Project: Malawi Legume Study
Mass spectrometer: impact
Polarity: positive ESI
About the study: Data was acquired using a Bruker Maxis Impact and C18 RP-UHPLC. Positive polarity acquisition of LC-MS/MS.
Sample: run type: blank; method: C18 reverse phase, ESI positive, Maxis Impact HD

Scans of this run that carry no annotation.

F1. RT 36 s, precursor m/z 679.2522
(149.054) 27; (160.993) 19; (197.924) 25; (243.088) 31; (285.054) 31; (305.851) 22; (307.269) 26; (313.892) 22; (316.946) 23; (319.120) 26; (335.166) 19; (337.105) 651; (338.108) 95; (339.902) 19; (353.959) 23; (361.702) 22; (365.022) 31; (365.136) 1000; (366.138) 306; (367.409) 33; (386.958) 22; (465.085) 22; (488.836) 23; (558.021) 26; (571.381) 39; (584.978) 31; (607.024) 22; (658.091) 22

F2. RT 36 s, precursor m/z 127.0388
(84.960) 137; (102.953) 15; (102.971) 55; (108.034) 26; (120.982) 35; (127.039) 1000

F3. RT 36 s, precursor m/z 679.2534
(142.054) 31; (206.922) 19; (208.988) 31; (229.037) 19; (337.106) 578; (338.109) 84; (346.931) 22; (360.890) 31; (364.915) 21; (365.135) 1000; (366.087) 47; (366.139) 308; (367.140) 44; (368.155) 20; (425.040) 19; (475.990) 40; (482.884) 28; (494.496) 22; (497.108) 30; (499.083) 30; (502.886) 22; (556.763) 27; (570.708) 24; (577.021) 41; (603.973) 26; (615.263) 38; (622.057) 46; (677.017) 29

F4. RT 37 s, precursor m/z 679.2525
(215.020) 20; (283.076) 25; (283.690) 29; (287.961) 27; (312.694) 17; (315.971) 21; (317.906) 21; (333.899) 34; (337.102) 308; (338.102) 20; (365.134) 1000; (366.140) 276; (367.093) 22; (374.960) 21; (408.911) 20; (411.066) 28; (423.923) 28; (450.992) 27; (490.939) 22; (499.862) 28; (547.471) 20; (567.854) 20; (575.097) 17; (592.001) 23; (595.077) 23; (622.015) 41; (623.030) 22; (629.994) 27

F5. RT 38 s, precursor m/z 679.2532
(264.994) 21; (276.972) 27; (287.920) 24; (310.078) 26; (335.016) 20; (336.798) 21; (337.031) 25; (337.107) 657; (338.107) 72; (339.114) 35; (359.030) 30; (365.089) 109; (365.135) 1000; (365.964) 38; (366.141) 271; (367.151) 79; (368.140) 32; (369.122) 25; (377.436) 35; (379.903) 29; (442.787) 22; (487.077) 47; (500.917) 24; (529.475) 27; (574.812) 22; (584.939) 23; (664.033) 30; (677.192) 22

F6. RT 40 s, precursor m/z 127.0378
(81.036) 55; (84.044) 34; (84.946) 59; (84.959) 139; (85.965) 106; (102.971) 101; (120.982) 97; (127.038) 1000

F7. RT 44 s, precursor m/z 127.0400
(81.034) 42; (84.959) 473; (85.037) 80; (85.961) 38; (118.965) 49; (120.983) 89; (127.039) 1000

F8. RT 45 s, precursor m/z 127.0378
(81.033) 35; (84.960) 232; (85.047) 35; (97.992) 42; (98.090) 31; (102.968) 40; (110.068) 59; (127.039) 1000

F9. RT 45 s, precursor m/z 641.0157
(149.061) 726; (261.111) 412; (267.057) 451; (268.983) 588; (278.928) 373; (282.079) 333; (290.994) 1000; (303.166) 431; (313.914) 490; (315.118) 333; (337.093) 451; (359.008) 667; (365.143) 529; (388.131) 471; (395.036) 431; (399.070) 333; (419.876) 353; (429.987) 451; (480.837) 333; (497.850) 373; (574.018) 451; (590.955) 569; (592.550) 333; (641.025) 765

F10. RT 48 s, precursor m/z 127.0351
(84.960) 339; (99.044) 43; (102.949) 39; (127.038) 1000

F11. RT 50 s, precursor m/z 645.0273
(149.061) 507; (197.911) 162; (244.917) 141; (271.021) 148; (284.033) 148; (294.978) 204; (315.127) 528; (327.206) 183; (331.047) 183; (334.062) 162; (337.104) 1000; (349.955) 155; (351.083) 169; (358.908) 127; (391.092) 127; (423.018) 169; (459.482) 141; (472.432) 148; (485.112) 155; (557.485) 141; (557.934) 141; (562.490) 155; (564.149) 134; (603.037) 169; (619.056) 134; (641.499) 155; (641.930) 324; (642.979) 254

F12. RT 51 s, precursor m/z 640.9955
(149.054) 547; (267.060) 688; (274.934) 422; (293.963) 328; (316.964) 500; (325.198) 375; (331.161) 312; (334.081) 656; (337.099) 1000; (352.885) 406; (355.398) 359; (389.047) 297; (397.183) 297; (400.857) 422; (409.488) 625; (412.186) 500; (423.683) 297; (428.122) 312; (444.847) 422; (451.042) 391; (477.227) 312; (486.870) 469; (494.219) 344; (532.077) 344; (533.083) 406; (539.973) 312; (586.853) 406; (603.062) 406

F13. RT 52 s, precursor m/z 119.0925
(84.972) 1000; (105.022) 932

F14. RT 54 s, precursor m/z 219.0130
(84.959) 76; (93.003) 42; (105.034) 1000; (111.080) 54; (160.995) 45; (168.993) 38; (176.956) 36; (179.999) 98; (195.032) 60; (197.006) 49; (199.046) 45; (204.032) 67; (204.054) 118; (212.999) 67; (215.023) 368

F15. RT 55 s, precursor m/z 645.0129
(149.059) 750; (165.987) 229; (168.017) 350; (185.041) 193; (228.993) 129; (271.925) 193; (282.077) 150; (286.066) 143; (296.928) 150; (303.145) 243; (304.931) 129; (315.129) 314; (332.937) 143; (334.090) 136; (337.014) 143; (337.102) 1000; (365.781) 164; (381.134) 157; (436.921) 157; (439.313) 229; (462.876) 143; (503.097) 150; (540.985) 157; (548.591) 229; (560.986) 214; (563.047) 214; (612.980) 221; (641.967) 179

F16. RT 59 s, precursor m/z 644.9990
(149.058) 1000; (150.062) 252; (178.988) 153; (217.103) 183; (228.016) 176; (295.976) 229; (315.088) 191; (318.911) 168; (337.101) 649; (342.875) 145; (368.084) 214; (375.106) 198; (383.129) 153; (387.216) 168; (390.919) 244; (395.980) 168; (407.055) 176; (435.079) 153; (443.040) 176; (474.007) 298; (497.075) 206; (539.312) 191; (567.049) 198; (586.757) 191; (621.920) 176; (638.804) 168; (641.504) 405; (645.004) 672

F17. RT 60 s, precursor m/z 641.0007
(149.055) 237; (150.063) 290; (163.071) 344; (278.801) 269; (281.085) 365; (289.005) 247; (358.140) 591; (360.443) 215; (362.940) 237; (366.129) 226; (404.864) 226; (407.052) 247; (445.721) 247; (462.964) 247; (499.978) 258; (501.971) 237; (514.008) 538; (522.879) 258; (531.447) 301; (542.761) 269; (557.291) 441; (567.052) 237; (581.204) 237; (582.015) 365; (595.969) 301; (597.040) 258; (609.325) 365; (641.000) 1000

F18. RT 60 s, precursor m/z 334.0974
(95.051) 11; (105.034) 39; (106.020) 13; (111.083) 17; (134.088) 14; (149.007) 15; (149.059) 1000; (150.042) 25; (150.064) 129; (151.065) 18; (152.961) 12; (157.966) 14; (172.951) 13; (248.971) 12; (261.061) 12; (290.278) 12; (332.213) 10

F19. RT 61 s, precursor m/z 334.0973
(105.033) 74; (106.037) 19; (106.867) 10; (135.086) 11; (149.059) 1000; (150.061) 127; (151.068) 18; (191.906) 12; (215.017) 22; (242.926) 14; (285.063) 15; (286.099) 15; (315.095) 11; (334.095) 38

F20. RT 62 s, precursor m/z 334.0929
(85.101) 15; (95.038) 19; (105.034) 134; (106.036) 13; (148.978) 10; (149.020) 16; (149.059) 1000; (150.063) 232; (151.066) 27; (197.102) 13; (217.885) 19; (225.034) 12; (234.926) 10; (262.060) 11; (269.006) 18; (275.741) 16; (282.083) 11; (285.067) 11; (286.069) 17; (309.086) 10; (313.953) 14; (328.883) 12

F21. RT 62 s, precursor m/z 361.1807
(105.033) 245; (149.022) 36; (154.939) 46; (155.015) 34; (158.996) 27; (163.074) 1000; (164.076) 75; (203.020) 24; (219.995) 28; (228.016) 32; (233.084) 24; (241.057) 31; (289.002) 33; (319.028) 22; (321.088) 37; (333.167) 24; (336.994) 22; (344.154) 52; (344.209) 22; (348.991) 39

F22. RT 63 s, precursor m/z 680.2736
(178.065) 32; (310.912) 27; (315.112) 31; (318.976) 20; (337.023) 27; (337.103) 611; (338.113) 87; (347.012) 33; (354.028) 24; (356.007) 23; (361.744) 18; (362.986) 22; (365.136) 1000; (366.138) 257; (367.142) 58; (368.153) 26; (369.079) 23; (378.900) 26; (385.019) 18; (390.934) 24; (402.905) 18; (420.122) 30; (442.966) 29; (484.082) 23; (514.851) 25; (546.815) 37; (558.292) 29; (588.957) 25

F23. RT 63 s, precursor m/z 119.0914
(90.943) 329; (96.990) 562; (119.088) 1000

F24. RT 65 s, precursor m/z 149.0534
(77.038) 64; (104.995) 52; (105.034) 1000; (106.041) 88; (108.956) 58; (116.002) 68; (134.024) 52

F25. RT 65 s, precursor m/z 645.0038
(149.060) 719; (150.063) 133; (245.932) 113; (249.051) 118; (249.995) 99; (280.922) 182; (281.998) 182; (287.938) 103; (310.954) 187; (315.108) 212; (323.006) 103; (337.079) 113; (337.105) 202; (345.069) 103; (388.000) 123; (404.458) 177; (451.827) 177; (453.338) 177; (479.181) 99; (492.788) 108; (513.814) 128; (518.012) 217; (539.016) 138; (605.874) 99; (622.039) 192; (637.952) 133; (641.509) 167; (645.013) 1000

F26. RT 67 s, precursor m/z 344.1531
(95.049) 31; (105.013) 44; (105.033) 178; (163.075) 1000; (163.114) 24; (163.996) 35; (164.052) 19; (164.079) 220; (165.081) 31; (190.036) 22; (203.030) 51; (218.893) 34; (229.038) 28; (234.886) 29; (238.997) 28; (244.052) 20; (275.038) 32; (317.189) 24

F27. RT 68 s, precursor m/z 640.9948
(124.001) 387; (149.052) 339; (215.026) 323; (282.093) 371; (290.928) 597; (335.815) 484; (337.118) 452; (345.009) 677; (359.091) 436; (393.965) 323; (395.969) 258; (402.790) 258; (446.049) 290; (449.982) 290; (456.921) 274; (458.917) 306; (459.751) 355; (467.111) 758; (522.048) 290; (554.776) 484; (564.058) 355; (565.083) 387; (583.028) 371; (584.072) 339; (592.491) 468; (594.956) 355; (602.016) 1000; (603.021) 274

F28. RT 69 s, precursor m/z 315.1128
(105.034) 119; (149.059) 1000; (150.042) 11; (150.064) 112; (151.063) 13

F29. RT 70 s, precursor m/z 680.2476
(165.065) 25; (247.005) 31; (287.956) 25; (295.192) 25; (327.966) 28; (330.399) 35; (337.105) 587; (338.106) 90; (346.089) 23; (360.909) 22; (365.044) 27; (365.079) 51; (365.134) 1000; (366.140) 247; (366.190) 27; (367.125) 29; (368.151) 27; (387.047) 22; (407.061) 50; (423.175) 23; (457.856) 26; (571.347) 25; (585.043) 27; (585.397) 29; (610.495) 38; (617.128) 22; (619.994) 29; (640.997) 23

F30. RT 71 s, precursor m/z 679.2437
(215.026) 25; (243.096) 36; (256.910) 16; (322.865) 17; (323.063) 27; (337.104) 547; (338.103) 64; (362.217) 17; (365.034) 16; (365.074) 43; (365.136) 1000; (366.142) 115; (367.139) 30; (368.750) 21; (411.985) 19; (413.882) 16; (456.029) 23; (485.062) 18; (488.804) 23; (572.418) 21; (576.435) 21; (581.060) 20; (582.238) 19; (618.080) 25; (621.582) 23; (622.011) 30; (623.039) 17; (634.310) 17

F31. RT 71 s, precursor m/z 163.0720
(84.962) 63; (105.008) 53; (105.032) 721; (110.010) 66; (114.029) 110; (116.966) 93; (119.043) 146; (138.982) 66; (139.986) 73; (146.023) 70; (149.009) 83; (152.014) 53; (152.069) 90; (157.022) 123; (161.050) 90; (163.073) 1000

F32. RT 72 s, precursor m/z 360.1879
(105.036) 153; (106.039) 116; (122.103) 53; (123.117) 51; (149.046) 55; (150.061) 47; (158.927) 33; (163.076) 1000; (164.077) 69; (181.036) 55; (188.008) 49; (195.998) 35; (219.014) 71; (233.072) 49; (250.972) 59; (256.847) 49; (264.963) 39; (285.069) 47; (304.012) 35; (311.983) 65; (329.999) 55; (331.954) 33; (338.834) 80; (349.011) 39

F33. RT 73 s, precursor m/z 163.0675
(75.047) 172; (105.035) 1000; (107.013) 147; (127.038) 102; (149.029) 115; (159.000) 108

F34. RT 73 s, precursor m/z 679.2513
(215.024) 25; (267.056) 28; (307.987) 21; (337.105) 545; (338.111) 47; (340.101) 18; (365.135) 1000; (366.135) 186; (367.156) 32; (381.133) 29; (404.947) 17; (411.980) 18; (415.975) 21; (419.926) 20; (421.500) 30; (422.987) 28; (426.933) 28; (463.855) 21; (473.970) 28; (506.547) 25; (517.156) 22; (526.853) 21; (536.914) 23; (544.918) 22; (552.034) 23; (607.051) 22; (622.058) 45; (653.498) 20

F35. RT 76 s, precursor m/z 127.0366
(81.072) 61; (82.058) 47; (84.959) 151; (95.050) 45; (99.046) 47; (102.973) 50; (127.039) 1000

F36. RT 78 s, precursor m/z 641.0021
(112.114) 520; (149.060) 1000; (170.963) 360; (204.090) 940; (216.064) 400; (220.943) 580; (285.949) 380; (331.017) 500; (338.051) 500; (345.085) 440; (382.840) 580; (393.972) 360; (410.939) 760; (423.988) 820; (445.277) 680; (474.473) 460; (474.858) 600; (502.957) 380; (517.919) 480; (518.829) 520; (519.875) 620; (548.825) 400; (568.972) 520; (570.821) 400; (597.451) 480; (597.965) 600; (602.017) 680; (641.005) 820

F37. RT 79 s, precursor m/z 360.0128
(105.036) 130; (118.001) 58; (130.998) 79; (149.058) 155; (163.075) 1000; (164.075) 70; (196.019) 48; (202.954) 82; (216.036) 76; (221.129) 91; (244.873) 52; (246.996) 48; (247.130) 55; (257.144) 58; (282.065) 64; (285.126) 67; (297.035) 73; (301.119) 76; (306.122) 58; (310.919) 91; (353.947) 67

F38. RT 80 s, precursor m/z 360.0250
(105.032) 296; (106.035) 68; (163.073) 1000; (164.036) 40; (165.069) 70; (234.933) 47; (255.073) 68; (292.973) 101; (300.990) 52; (303.180) 47; (309.002) 96; (322.211) 59; (325.230) 45; (332.912) 59

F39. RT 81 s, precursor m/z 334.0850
(99.118) 17; (105.034) 124; (133.082) 17; (149.059) 1000; (150.065) 186; (151.071) 15; (154.997) 14; (160.992) 15; (194.066) 15; (274.924) 20; (284.924) 15; (331.713) 21

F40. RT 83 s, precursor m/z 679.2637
(144.106) 27; (159.068) 28; (164.089) 31; (190.926) 29; (195.029) 23; (218.134) 48; (220.985) 23; (243.097) 24; (261.090) 27; (322.021) 19; (337.105) 676; (338.111) 90; (338.830) 22; (339.111) 35; (362.151) 20; (364.177) 27; (365.054) 27; (365.136) 1000; (366.139) 302; (368.135) 22; (402.932) 21; (406.158) 28; (422.089) 29; (464.024) 20; (547.032) 29; (567.930) 32; (594.024) 33; (622.022) 53

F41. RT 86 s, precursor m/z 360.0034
(105.036) 69; (163.046) 72; (163.074) 1000; (164.080) 224; (190.092) 124; (215.992) 72; (262.978) 49; (285.161) 72; (316.913) 66; (321.267) 112

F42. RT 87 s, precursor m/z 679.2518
(228.906) 35; (264.989) 27; (275.868) 31; (300.995) 22; (312.952) 32; (314.087) 22; (318.773) 29; (323.004) 26; (335.921) 31; (337.018) 22; (337.103) 707; (338.108) 201; (365.052) 25; (365.136) 1000; (366.139) 257; (367.138) 55; (384.995) 23; (463.990) 26; (481.094) 27; (492.087) 33; (539.808) 23; (549.095) 24; (584.236) 26; (590.301) 41; (596.107) 23; (596.611) 29; (622.037) 42; (679.247) 43

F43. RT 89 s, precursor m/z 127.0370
(84.959) 448; (86.956) 123; (102.974) 218; (110.062) 74; (124.036) 86; (127.037) 1000

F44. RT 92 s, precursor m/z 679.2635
(160.990) 25; (194.978) 33; (239.972) 28; (266.049) 18; (286.957) 21; (292.264) 28; (320.788) 23; (332.987) 32; (337.045) 28; (337.101) 399; (338.092) 42; (339.101) 46; (355.877) 36; (365.000) 18; (365.135) 1000; (366.137) 125; (367.151) 28; (379.037) 20; (449.492) 20; (449.954) 24; (504.880) 18; (517.001) 28; (524.481) 17; (525.380) 17; (574.910) 30; (601.562) 20; (637.517) 21; (665.843) 20

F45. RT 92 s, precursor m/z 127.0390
(80.990) 62; (82.064) 56; (84.960) 97; (85.104) 40; (97.991) 33; (98.025) 53; (100.992) 35; (102.972) 127; (108.044) 47; (127.038) 1000

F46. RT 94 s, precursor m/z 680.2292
(192.186) 40; (200.847) 26; (282.074) 31; (337.071) 42; (337.106) 473; (338.058) 38; (338.111) 43; (339.108) 40; (344.940) 33; (352.362) 27; (360.953) 46; (365.021) 30; (365.135) 1000; (366.133) 155; (367.139) 44; (368.132) 25; (371.183) 23; (373.070) 28; (375.949) 33; (400.114) 24; (471.035) 33; (484.823) 23; (488.341) 26; (492.911) 26; (520.998) 24; (595.488) 38; (622.021) 35; (659.944) 33

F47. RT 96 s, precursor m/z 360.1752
(80.936) 35; (105.034) 146; (149.014) 39; (149.061) 39; (163.075) 1000; (179.073) 58; (195.020) 60; (198.992) 48; (204.977) 50; (235.061) 37; (235.084) 58; (239.977) 67; (259.087) 60; (271.039) 37; (272.933) 52; (277.090) 60; (283.263) 42; (291.104) 69; (295.300) 44; (316.908) 62; (335.993) 37; (337.204) 46; (340.233) 37; (341.237) 64; (345.981) 35; (351.188) 116; (354.251) 44

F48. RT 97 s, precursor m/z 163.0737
(84.962) 83; (85.030) 62; (105.033) 255; (111.040) 70; (116.983) 68; (127.014) 70; (135.029) 60; (139.986) 86; (140.036) 81; (153.006) 81; (163.075) 1000

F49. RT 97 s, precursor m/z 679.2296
(161.997) 23; (183.057) 33; (197.011) 35; (290.945) 28; (297.179) 30; (337.047) 23; (337.105) 693; (338.107) 91; (363.065) 37; (365.136) 1000; (365.799) 23; (366.145) 228; (367.143) 41; (369.949) 38; (393.096) 22; (395.989) 39; (403.847) 29; (439.120) 23; (443.096) 35; (499.029) 34; (499.407) 33; (539.125) 27; (549.027) 37; (563.225) 22; (586.072) 22; (603.095) 29; (622.042) 37; (665.394) 32

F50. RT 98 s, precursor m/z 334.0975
(105.033) 108; (149.060) 1000; (150.040) 13; (150.062) 199; (151.062) 10; (151.093) 26; (166.989) 11; (196.991) 11; (215.020) 10; (267.051) 14; (273.908) 13; (275.030) 14; (317.956) 11

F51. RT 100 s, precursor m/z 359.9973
(105.036) 137; (117.071) 42; (163.040) 50; (163.076) 1000; (164.077) 155; (198.025) 74; (211.149) 66; (246.967) 53; (258.035) 66; (263.215) 63; (267.842) 45; (320.052) 61; (327.947) 76; (329.001) 79; (330.025) 53; (341.223) 50
